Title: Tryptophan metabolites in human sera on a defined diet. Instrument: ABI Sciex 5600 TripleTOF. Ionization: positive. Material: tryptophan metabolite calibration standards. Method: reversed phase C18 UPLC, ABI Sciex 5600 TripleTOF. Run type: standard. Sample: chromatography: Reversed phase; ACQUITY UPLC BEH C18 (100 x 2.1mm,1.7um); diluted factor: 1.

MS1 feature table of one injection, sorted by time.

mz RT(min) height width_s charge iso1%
138.993 3.76 2.9e2 9 - -
246.892 3.76 2.8e2 37 - -
187.080 3.76 2.8e2 25 - -
367.348 3.76 2.5e2 14 - -
128.983 3.91 4.0e2 9 - -
129.984 3.91 3.2e2 9 - -
167.935 3.91 2.7e2 83 - -
114.101 4.03 4.5e2 11 - -
173.097 4.07 3.3e2 11 - -
225.986 4.07 2.7e2 28 - -
162.071 4.14 8.2e2 14 - -
132.057 4.14 5.3e2 7 - -
55.937 4.26 5.7e2 46 - -
128.963 4.30 8.6e2 71 - -
156.982 4.30 5.0e2 23 - -
149.108 4.30 5.0e2 16 - -
335.169 4.30 4.4e2 14 - -
220.137 4.30 3.4e2 12 - -
172.996 4.30 3.0e2 16 - -
53.016 4.33 4.0e2 30 - -
305.195 4.33 2.7e2 16 - -
186.078 4.37 9.1e2 16 - -
159.980 4.37 6.9e2 28 - -
149.038 4.37 6.0e2 14 - -
90.954 4.37 3.9e2 11 - -
110.970 4.37 3.1e2 39 - -
190.954 4.41 4.0e2 76 - -
391.336 4.79 5.8e2 11 - -
349.228 4.79 5.3e2 7 - -
335.168 4.79 4.9e2 14 - -
239.117 4.79 3.6e2 11 - -
171.118 4.79 3.3e2 23 - -
225.986 4.79 3.1e2 44 - -
313.181 4.79 3.0e2 14 - -
275.921 4.79 2.9e2 18 - -
371.361 4.79 2.6e2 18 - -
203.076 4.79 2.6e2 37 - -
220.049 4.95 1.7e3 9 - -
207.071 4.95 1.6e3 11 - -
222.065 4.95 5.5e2 9 - -
178.069 4.95 4.1e2 9 - -
215.150 5.14 4.6e2 21 - -
262.889 5.14 3.1e2 39 - -
195.103 5.18 6.1e3 9 1 19
167.104 5.18 5.6e2 7 - -
162.072 5.22 1.7e4 7 1 17
194.097 5.22 5.9e2 9 - -
190.071 5.25 9.4e3 9 1 22
144.059 5.25 8.2e2 7 - -
162.016 5.37 2.7e2 21 - -
313.183 5.48 3.4e2 21 - -
358.247 5.48 3.3e2 18 - -
235.197 5.48 2.6e2 37 - -
112.966 5.52 2.6e3 37 - -
352.357 5.52 1.1e3 14 - -
205.110 5.56 3.2e2 34 - -
90.515 5.56 3.2e2 25 - -
69.999 5.60 4.0e2 28 - -
234.009 5.71 4.8e2 14 - -
134.073 5.75 9.2e3 7 - -
124.977 5.79 1.2e3 37 - -
100.965 5.79 6.0e2 37 - -
392.339 5.79 3.5e2 14 - -
303.921 5.79 3.4e2 34 - -
371.148 5.79 3.3e2 12 - -
243.913 5.79 3.1e2 14 - -
114.102 5.79 2.6e2 28 - -
465.506 5.79 2.5e2 14 - -
235.196 5.79 2.4e2 11 - -
84.004 5.83 2.5e2 30 - -
335.166 5.87 3.9e2 23 - -
129.082 5.87 3.4e2 9 - -
245.888 5.87 2.4e2 12 - -
186.242 6.17 1.3e3 9 - -
300.181 6.17 3.1e2 14 - -
219.200 6.17 3.1e2 14 - -
220.205 6.17 2.6e2 37 - -
218.049 6.21 3.7e2 12 - -
239.117 6.37 7.8e2 18 - -
206.104 6.44 4.8e3 9 - -
130.077 6.44 2.9e3 9 - -
228.089 6.44 9.9e2 9 - -
146.074 6.44 7.5e2 9 - -
126.976 6.60 6.5e2 41 - -
130.063 6.60 3.3e2 46 - -
142.981 6.60 2.6e2 60 - -
162.072 6.63 5.7e3 7 - -
352.357 6.63 9.6e2 11 1 35
236.195 6.63 5.2e2 18 - -
119.079 6.63 3.9e2 11 - -
145.063 6.63 3.4e2 16 - -
171.120 6.63 3.3e2 62 - -
117.068 6.63 3.3e2 16 - -
205.110 6.63 3.0e2 16 - -
173.097 6.63 3.0e2 18 - -
351.349 6.63 3.0e2 11 - -
253.209 6.63 2.8e2 16 - -
241.134 6.71 8.2e2 7 - -
109.111 6.71 3.7e2 9 - -
146.074 6.75 8.2e3 9 - -
